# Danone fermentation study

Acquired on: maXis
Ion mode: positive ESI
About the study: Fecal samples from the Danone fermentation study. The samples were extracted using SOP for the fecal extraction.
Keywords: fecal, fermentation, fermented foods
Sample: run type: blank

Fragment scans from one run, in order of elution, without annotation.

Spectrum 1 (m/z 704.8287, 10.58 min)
# mz;int
81.032;12
87.045;27
117.090;12
157.103;11
175.134;24
200.120;11
215.146;14
248.171;13
273.186;15
305.871;12
313.193;12
364.253;15
365.138;100
366.138;25
438.292;19
447.293;11
496.330;19
554.370;12
621.418;11
679.449;16
702.837;13
704.829;41

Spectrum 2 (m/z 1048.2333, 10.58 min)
# mz;int
87.044;7
186.099;2
203.124;2
337.104;3
341.197;2
374.748;2
394.223;2
505.335;2
737.498;3
795.547;3
854.584;2
1023.693;5
1024.193;3
1044.221;2
1044.729;10
1044.787;4
1045.254;13
1045.760;12
1046.262;15
1046.452;2
1046.706;52
1048.230;100

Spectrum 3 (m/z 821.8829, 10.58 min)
# mz;int
87.048;11
261.170;6
319.218;10
337.103;14
383.289;7
389.282;6
492.233;7
533.325;7
545.360;7
559.509;7
706.520;7
802.531;7
802.895;14
803.226;38
803.558;19
803.868;8
803.895;7
818.591;11
819.679;10
819.895;23
820.226;25
821.887;100

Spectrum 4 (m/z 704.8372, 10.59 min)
# mz;int
81.032;13
87.045;9
117.092;19
157.102;11
175.132;12
186.127;17
203.131;9
233.179;9
244.166;18
248.168;11
255.161;11
287.193;9
305.874;11
325.218;14
365.137;100
366.136;10
389.249;14
447.292;10
583.896;11
679.468;15
703.173;10
704.832;42

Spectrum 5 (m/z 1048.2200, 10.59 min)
# mz;int
157.120;2
203.128;3
233.183;2
563.385;3
649.413;2
679.466;3
796.510;3
912.647;2
995.181;3
996.071;2
1023.711;2
1024.200;3
1044.245;7
1044.735;8
1045.170;3
1045.249;9
1045.708;5
1045.758;9
1046.254;12
1046.544;3
1046.708;38
1048.230;100

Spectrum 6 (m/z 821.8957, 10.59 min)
# mz;int
158.963;6
200.122;5
379.753;5
685.434;9
706.489;13
786.546;5
787.034;9
787.883;5
791.835;5
802.544;9
802.891;25
803.230;15
803.564;13
803.879;11
804.571;10
817.542;5
818.583;10
819.278;5
819.901;27
820.050;6
820.236;21
821.887;100

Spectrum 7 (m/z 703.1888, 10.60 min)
# mz;int
81.030;27
87.047;18
117.091;29
175.133;39
186.127;24
215.146;23
244.168;25
247.832;38
267.179;22
291.215;17
305.874;23
363.922;17
365.136;100
389.253;20
438.290;17
438.789;28
496.329;17
505.338;24
563.379;24
621.431;21
699.490;23
699.979;30

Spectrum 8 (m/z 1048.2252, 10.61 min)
# mz;int
87.044;3
117.093;3
175.137;2
337.107;3
417.252;2
563.385;2
621.417;2
712.494;2
737.495;2
738.482;2
843.858;2
853.583;3
969.661;2
1023.525;3
1023.700;4
1044.227;6
1044.717;6
1045.254;15
1045.753;12
1046.260;6
1046.711;36
1048.232;100

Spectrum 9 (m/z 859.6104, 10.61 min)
# mz;int
99.080;21
175.131;27
344.908;23
380.248;28
409.262;28
496.337;34
496.826;19
505.331;22
555.380;21
559.516;20
612.416;19
670.458;30
679.460;21
796.544;19
802.892;39
803.234;60
803.559;41
803.896;61
853.597;23
857.666;83
857.953;24
859.619;100

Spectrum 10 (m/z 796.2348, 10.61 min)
# mz;int
99.081;26
115.077;22
117.090;49
302.203;19
389.249;24
438.791;35
447.294;43
467.308;28
467.812;22
496.326;33
496.827;30
505.338;25
524.349;19
525.343;21
525.860;31
554.376;20
563.376;22
583.390;28
612.418;34
792.535;23
793.497;100
794.501;51

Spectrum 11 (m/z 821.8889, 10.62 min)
# mz;int
87.046;11
337.101;5
356.229;5
612.913;5
685.418;4
707.004;4
755.589;4
771.419;4
775.535;5
778.497;4
800.575;4
802.890;28
803.228;42
803.557;30
803.882;18
804.228;10
818.251;4
818.593;14
818.940;8
819.901;26
820.234;42
821.883;100

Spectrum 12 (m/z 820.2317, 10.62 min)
# mz;int
81.033;16
87.042;47
233.169;16
316.210;32
685.450;21
686.439;29
706.823;24
750.894;16
786.549;18
798.041;15
802.899;37
803.230;55
803.555;36
806.890;20
816.066;51
816.434;15
816.556;40
817.547;25
818.070;19
818.250;16
818.565;37
820.233;100

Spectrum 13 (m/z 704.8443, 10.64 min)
# mz;int
81.031;13
99.082;11
117.092;17
175.135;14
226.954;9
305.872;19
325.212;15
365.136;100
366.142;25
389.245;8
438.285;16
438.791;9
447.287;16
467.307;9
467.811;9
496.332;18
505.334;13
621.425;8
679.456;24
680.462;9
702.493;12
704.841;35

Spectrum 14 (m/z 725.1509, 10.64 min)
# mz;int
87.044;12
117.092;5
233.178;6
244.169;11
338.111;6
531.316;6
631.393;5
685.439;100
686.442;42
687.439;8
704.481;5
705.471;5
706.154;10
706.477;12
706.818;9
707.156;9
709.740;7
721.513;8
722.513;9
723.496;27
723.604;8
725.152;61

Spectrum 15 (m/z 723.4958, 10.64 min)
# mz;int
87.045;9
90.977;9
117.089;6
200.122;5
302.215;6
365.227;6
417.216;6
607.387;7
621.436;6
685.442;100
686.445;34
693.985;8
696.719;6
706.144;8
706.491;9
709.360;7
717.852;6
720.481;13
721.483;10
721.521;13
721.606;6
723.495;17

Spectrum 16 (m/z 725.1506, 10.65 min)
# mz;int
81.030;6
87.043;7
101.069;7
186.123;6
233.181;6
244.165;6
371.233;6
663.445;7
685.342;6
685.437;100
686.438;37
687.430;7
706.154;10
706.443;6
706.494;12
706.822;16
721.497;8
722.506;6
723.163;12
723.502;16
723.620;6
725.152;68

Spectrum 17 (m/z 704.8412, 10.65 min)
# mz;int
87.044;18
117.094;10
157.122;9
175.134;16
186.124;20
226.949;13
325.221;24
331.209;10
365.136;100
366.139;24
380.245;10
389.250;9
447.290;16
467.316;10
505.326;13
554.376;12
621.412;9
679.464;17
680.459;8
699.151;11
699.481;9
704.834;45

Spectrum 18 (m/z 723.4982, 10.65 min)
# mz;int
87.045;15
208.133;4
229.142;5
313.190;7
334.880;5
337.112;7
439.201;4
612.908;7
667.792;6
685.436;100
686.445;29
706.138;5
706.820;5
708.451;4
719.150;7
720.138;9
720.499;11
720.955;5
721.500;17
721.759;5
723.495;28

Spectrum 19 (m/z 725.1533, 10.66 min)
# mz;int
87.044;20
115.071;4
200.124;5
229.144;9
233.177;5
258.163;4
337.103;9
587.547;7
685.435;100
686.381;8
686.443;35
687.443;9
706.148;17
706.482;17
706.824;13
707.001;4
721.516;7
721.838;4
722.524;5
723.167;10
723.497;19
725.154;99

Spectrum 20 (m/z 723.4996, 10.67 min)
# mz;int
81.030;13
87.044;22
117.090;9
233.176;12
337.105;7
503.324;10
663.447;7
685.433;100
686.441;32
687.442;7
705.914;6
720.003;17
720.495;13
720.579;8
720.801;8
721.431;7
721.505;15
721.602;10
721.851;8
723.504;26

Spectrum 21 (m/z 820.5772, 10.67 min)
# mz;int
87.045;56
175.132;21
200.120;21
203.126;23
313.197;20
408.282;18
733.463;18
802.883;70
803.226;62
803.554;69
807.224;22
814.197;20
816.560;70
817.062;33
817.098;24
817.173;27
817.548;19
818.084;29
818.262;34
818.577;87
818.914;19
820.565;100

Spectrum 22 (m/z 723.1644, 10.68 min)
# mz;int
87.043;29
99.079;6
101.095;7
145.089;7
176.140;8
233.166;8
258.167;9
337.095;9
365.144;7
685.432;100
686.441;33
706.146;7
706.479;9
719.509;9
719.589;7
720.498;9
721.506;26
721.615;11
723.167;34

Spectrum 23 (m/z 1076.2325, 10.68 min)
# mz;int
81.032;10
87.043;23
88.048;6
117.093;6
186.116;6
475.300;7
617.400;6
651.436;8
842.548;6
897.673;10
1010.516;7
1015.952;7
1023.693;10
1049.218;8
1052.556;6
1052.718;10
1053.229;7
1069.073;6
1073.281;11
1073.742;26
1074.252;19
1076.225;100

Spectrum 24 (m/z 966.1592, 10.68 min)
# mz;int
87.046;10
99.081;9
101.076;9
200.951;8
288.940;7
497.701;8
640.415;8
725.497;7
797.835;8
802.899;11
803.581;7
803.897;7
861.278;8
921.609;8
942.654;16
943.160;9
961.644;12
962.172;12
963.184;14
963.685;34
964.185;11
966.164;100

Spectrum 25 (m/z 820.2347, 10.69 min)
# mz;int
87.045;100
175.127;27
203.133;19
233.174;24
345.209;23
353.889;22
365.139;26
392.941;25
583.384;19
793.199;20
802.883;58
803.223;53
803.557;27
816.064;58
816.571;67
817.032;21
817.086;40
817.567;25
817.701;31
818.075;29
818.250;19
818.585;64

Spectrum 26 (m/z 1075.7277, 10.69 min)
# mz;int
87.044;12
118.093;3
145.087;4
197.113;3
301.713;4
365.137;4
545.375;2
706.155;3
764.036;3
803.561;3
861.931;5
1052.737;4
1053.210;3
1053.249;3
1053.740;6
1063.086;2
1072.280;3
1073.257;23
1073.637;3
1073.745;22
1074.101;4
1075.732;100

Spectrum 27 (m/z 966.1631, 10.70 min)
# mz;int
227.939;6
296.916;7
313.201;7
337.107;9
353.235;7
707.149;6
791.532;6
822.878;6
860.023;6
861.928;6
889.067;6
921.620;6
935.222;6
942.661;6
951.001;6
961.671;9
962.661;16
963.171;8
963.627;9
963.702;10
964.164;12
966.161;100

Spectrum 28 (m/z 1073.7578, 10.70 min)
# mz;int
87.045;48
101.072;18
145.083;18
203.126;30
291.238;19
408.260;18
592.730;19
628.768;25
803.177;20
861.624;19
869.871;17
993.742;22
1053.178;47
1053.232;42
1053.720;38
1055.733;20
1070.668;19
1070.778;46
1070.896;19
1071.256;47
1071.752;29
1073.744;100

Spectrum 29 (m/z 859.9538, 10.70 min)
# mz;int
117.090;26
175.130;31
306.198;30
337.105;35
380.251;23
409.281;23
438.286;42
496.328;35
497.334;40
554.370;24
583.402;23
670.960;23
679.453;25
802.887;50
803.197;24
803.223;27
803.550;44
853.576;27
857.567;28
857.620;26
858.291;37
859.944;100

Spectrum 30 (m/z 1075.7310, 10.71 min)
# mz;int
87.042;8
145.087;3
200.123;2
203.127;3
226.955;3
253.154;4
291.679;3
436.982;2
725.486;2
988.650;2
995.178;4
997.671;3
1047.281;3
1052.727;4
1053.229;6
1053.729;4
1058.142;2
1071.778;2
1072.281;4
1073.244;33
1073.741;23
1075.723;100

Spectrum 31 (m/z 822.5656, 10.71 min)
# mz;int
81.031;7
87.044;14
117.089;6
158.963;7
200.121;9
258.161;9
481.304;8
685.442;6
792.522;8
802.886;21
803.220;21
803.549;22
803.875;7
806.194;8
818.237;8
819.899;29
820.233;25
820.573;28
820.669;9
820.907;21
821.055;14
822.560;100

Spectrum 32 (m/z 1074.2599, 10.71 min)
# mz;int
87.044;98
89.053;30
203.130;45
253.149;31
257.271;24
319.209;29
337.109;27
341.026;25
359.234;30
429.277;26
485.302;28
572.970;29
689.455;27
767.997;30
795.547;26
842.450;34
905.256;32
973.684;33
1001.716;27
1052.713;64
1053.213;36
1074.249;100

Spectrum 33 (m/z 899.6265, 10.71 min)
# mz;int
81.032;14
175.133;11
226.956;13
233.183;10
273.184;11
302.892;9
322.708;9
429.275;10
496.332;20
559.514;19
671.482;10
737.486;10
795.543;13
796.559;13
803.555;9
804.246;10
840.903;10
879.599;10
896.263;10
897.639;20
897.968;31
899.625;100

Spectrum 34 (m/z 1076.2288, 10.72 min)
# mz;int
87.044;12
195.002;2
337.074;2
775.517;3
821.593;3
860.934;3
861.710;2
882.620;3
1024.201;2
1024.693;2
1052.720;3
1053.226;5
1053.700;3
1054.245;2
1072.715;2
1073.243;21
1073.513;3
1073.756;21
1074.141;2
1074.257;17
1074.621;3
1076.225;100

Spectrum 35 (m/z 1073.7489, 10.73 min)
# mz;int
87.045;45
117.094;19
175.135;22
203.128;36
226.951;17
327.208;14
509.346;13
725.802;13
854.552;14
1038.798;13
1039.306;17
1040.175;13
1050.927;15
1052.697;26
1053.232;48
1059.243;13
1070.717;15
1070.773;32
1071.241;18
1071.308;22
1071.795;22
1073.748;100

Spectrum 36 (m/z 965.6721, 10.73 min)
# mz;int
87.045;12
99.085;10
133.085;9
134.998;9
157.125;15
158.981;10
267.987;9
273.154;12
337.094;17
371.233;14
832.779;9
900.308;9
921.609;12
931.119;10
937.033;9
943.655;10
961.167;39
961.658;18
962.162;19
963.175;36
963.676;20
965.658;100

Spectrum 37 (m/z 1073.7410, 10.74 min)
# mz;int
81.035;8
87.046;28
99.080;7
175.125;7
203.115;12
269.152;7
313.200;8
337.082;7
371.237;10
416.227;7
430.918;9
618.403;7
785.197;7
803.555;8
1046.684;8
1052.709;8
1053.131;9
1070.759;18
1070.976;8
1071.258;16
1071.768;14
1073.750;100

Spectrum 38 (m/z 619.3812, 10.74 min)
# mz;int
101.048;21
159.004;23
185.132;17
274.978;17
306.906;27
308.974;18
312.315;17
362.928;15
416.244;15
468.312;17
469.319;30
527.359;22
551.374;25
573.363;46
615.580;16
615.614;18
616.205;22
616.577;90
617.328;23
617.408;100
617.536;17
617.590;52

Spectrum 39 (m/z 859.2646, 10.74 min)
# mz;int
157.123;45
175.132;49
228.810;37
331.215;40
371.230;40
409.266;40
438.284;63
438.800;45
447.291;57
467.311;37
505.332;34
525.341;38
554.376;42
612.907;40
641.449;38
670.460;50
802.888;74
803.216;100
853.584;69
855.593;43
857.562;49
857.670;85

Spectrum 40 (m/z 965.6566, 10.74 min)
# mz;int
133.083;8
184.888;8
226.958;8
337.110;10
757.480;8
860.197;9
861.815;8
909.119;8
931.174;9
932.127;9
942.671;10
943.185;9
943.672;11
961.133;18
961.190;8
961.664;47
962.157;21
962.649;19
963.187;24
963.335;11
963.694;16
965.658;100

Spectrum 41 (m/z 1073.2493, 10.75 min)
# mz;int
87.046;100
99.080;32
134.103;19
145.092;22
200.121;19
337.104;20
341.196;25
371.239;24
417.247;40
457.288;19
563.945;20
660.419;19
725.520;27
729.689;19
851.576;23
856.072;22
882.592;19
1052.723;42
1053.221;48
1054.249;25
1070.755;25
1071.261;33

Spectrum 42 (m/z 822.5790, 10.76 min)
# mz;int
87.046;18
157.128;12
203.123;14
226.951;12
261.170;16
325.221;13
342.222;18
439.289;13
447.299;14
793.530;13
802.896;37
803.226;47
803.546;20
803.910;16
818.576;17
818.906;16
819.593;15
819.902;49
820.218;30
820.566;100
820.910;31
821.058;36

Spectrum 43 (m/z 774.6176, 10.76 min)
# mz;int
158.964;11
159.144;9
244.165;20
247.813;9
322.715;10
329.185;10
337.102;10
349.715;9
395.018;9
415.319;10
431.221;13
436.211;10
518.850;8
706.628;100
707.640;56
708.645;21
719.536;9
725.466;16
725.814;13
770.522;19
771.628;10
772.526;18

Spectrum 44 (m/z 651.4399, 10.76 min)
# mz;int
337.105;100
338.106;22
339.117;2
365.135;2
632.430;2
648.107;4
648.445;11
648.791;4
649.122;5
649.432;4
651.439;12

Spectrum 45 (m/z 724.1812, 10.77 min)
# mz;int
81.030;19
87.044;57
117.091;15
175.133;12
200.122;18
229.146;20
273.194;10
287.186;17
302.210;11
313.201;16
329.196;11
685.438;100
686.438;43
720.462;12
720.501;14
721.502;36
722.518;15
724.183;37

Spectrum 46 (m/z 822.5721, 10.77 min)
# mz;int
87.044;19
117.089;7
226.956;9
305.798;6
313.203;6
438.802;8
505.327;5
685.439;8
802.885;21
803.224;21
803.539;9
803.918;6
818.930;7
819.585;8
819.637;10
819.908;28
820.237;26
820.584;47
820.686;7
820.914;39
821.059;11
822.569;100

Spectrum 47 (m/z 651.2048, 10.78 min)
# mz;int
337.105;100
338.108;22
339.110;2
371.242;2
647.416;3
648.111;5
648.436;8
649.425;6

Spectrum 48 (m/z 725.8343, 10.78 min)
# mz;int
81.030;6
87.043;15
117.090;8
175.135;3
186.126;3
200.125;6
215.145;3
229.140;5
233.172;4
685.432;33
686.435;16
687.441;5
706.484;3
718.506;3
722.517;5
723.163;17
723.504;22
723.841;20
723.985;3
724.112;3
724.174;11
725.830;100

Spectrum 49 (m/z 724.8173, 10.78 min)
# mz;int
81.030;7
87.044;32
175.133;6
186.127;9
203.125;7
229.143;6
247.830;5
429.283;6
438.295;6
685.434;46
686.448;22
687.466;6
709.816;9
719.487;6
721.484;10
721.530;7
721.855;5
722.502;8
723.160;40
724.815;100

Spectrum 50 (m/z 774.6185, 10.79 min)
# mz;int
101.068;6
115.087;6
123.048;6
187.994;6
226.946;14
278.930;8
321.986;6
343.234;6
401.183;6
435.120;8
524.327;8
585.386;7
706.636;100
707.639;62
708.651;28
725.837;17
728.619;7
754.202;11
770.511;8
770.631;6
771.011;11
771.530;6

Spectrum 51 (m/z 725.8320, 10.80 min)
# mz;int
87.044;8
99.079;4
117.092;8
118.094;3
200.122;3
215.146;6
233.175;3
267.178;3
371.240;3
661.459;3
685.437;25
686.438;11
706.828;4
718.513;3
722.518;6
723.168;17
723.493;18
723.597;3
723.741;3
723.841;16
724.176;17
725.828;100

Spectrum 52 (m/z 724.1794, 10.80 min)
# mz;int
87.042;43
117.091;29
175.136;34
200.125;14
229.141;10
244.164;22
267.171;10
305.876;17
343.208;10
363.909;10
371.247;11
467.305;9
587.544;10
685.441;100
686.446;43
687.432;14
721.494;11
721.541;11
722.516;33
724.176;29

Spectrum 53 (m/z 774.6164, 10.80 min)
# mz;int
109.071;6
207.122;5
226.955;14
264.178;5
357.220;6
366.145;5
415.262;6
431.797;4
706.634;100
707.537;5
707.635;41
708.639;9
725.130;5
725.506;5
732.503;5
752.367;5
767.881;5
770.519;5
770.628;5
771.470;5
772.535;8
772.840;5

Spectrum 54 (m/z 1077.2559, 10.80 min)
# mz;int
87.046;13
175.133;8
200.122;5
474.980;4
803.213;4
860.923;4
978.202;4
1052.703;5
1053.214;6
1066.285;4
1068.716;5
1073.232;13
1073.737;34
1074.239;9
1074.770;5
1074.826;4
1075.242;5
1075.285;6
1075.432;6
1075.587;6
1075.727;100
1077.248;66

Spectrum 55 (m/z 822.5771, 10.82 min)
# mz;int
87.045;18
157.123;8
302.720;5
389.258;5
454.246;5
679.460;7
802.881;5
803.230;10
803.542;5
803.577;6
815.560;6
818.599;6
819.296;7
819.595;8
819.646;5
819.909;13
820.159;7
820.235;16
820.573;34
820.914;33
821.057;5
822.565;100

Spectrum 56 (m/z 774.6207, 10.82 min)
# mz;int
101.066;4
145.086;5
191.128;5
200.127;5
226.945;5
247.117;5
309.128;4
326.017;5
345.137;5
582.366;5
583.396;6
706.632;100
707.631;30
708.648;15
725.814;6
728.613;6
756.411;5
770.506;5
770.997;8
771.593;6
771.651;5
772.530;5

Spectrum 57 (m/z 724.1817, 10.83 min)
# mz;int
87.045;20
175.133;25
203.125;8
233.176;19
244.162;11
247.825;9
258.163;12
267.171;10
331.230;10
363.922;12
364.251;10
621.413;10
685.434;100
686.435;30
687.452;10
720.492;16
721.498;18
722.509;10
724.180;32

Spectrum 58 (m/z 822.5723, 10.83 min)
# mz;int
87.043;5
244.168;4
273.184;5
331.225;4
389.259;5
409.259;6
417.243;9
445.703;4
641.412;4
737.504;4
758.019;4
799.487;5
802.895;12
803.236;8
803.555;10
806.566;5
819.907;15
820.234;13
820.569;28
820.925;15
821.064;9
822.570;100

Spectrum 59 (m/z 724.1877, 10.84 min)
# mz;int
81.031;23
87.043;40
101.097;12
117.091;17
157.120;13
175.133;28
197.111;10
215.149;24
267.177;30
302.208;16
363.916;14
365.140;11
409.268;12
685.374;12
685.438;100
686.446;39
721.836;11
722.522;15
724.180;33

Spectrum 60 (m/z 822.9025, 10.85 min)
# mz;int
99.082;8
117.095;8
175.131;9
215.144;11
331.240;8
438.281;10
467.814;11
496.336;12
545.365;8
641.436;9
802.886;13
803.223;17
803.562;14
803.885;10
819.891;20
820.229;14
820.569;59
820.845;9
820.915;31
821.046;9
821.265;30
822.900;100
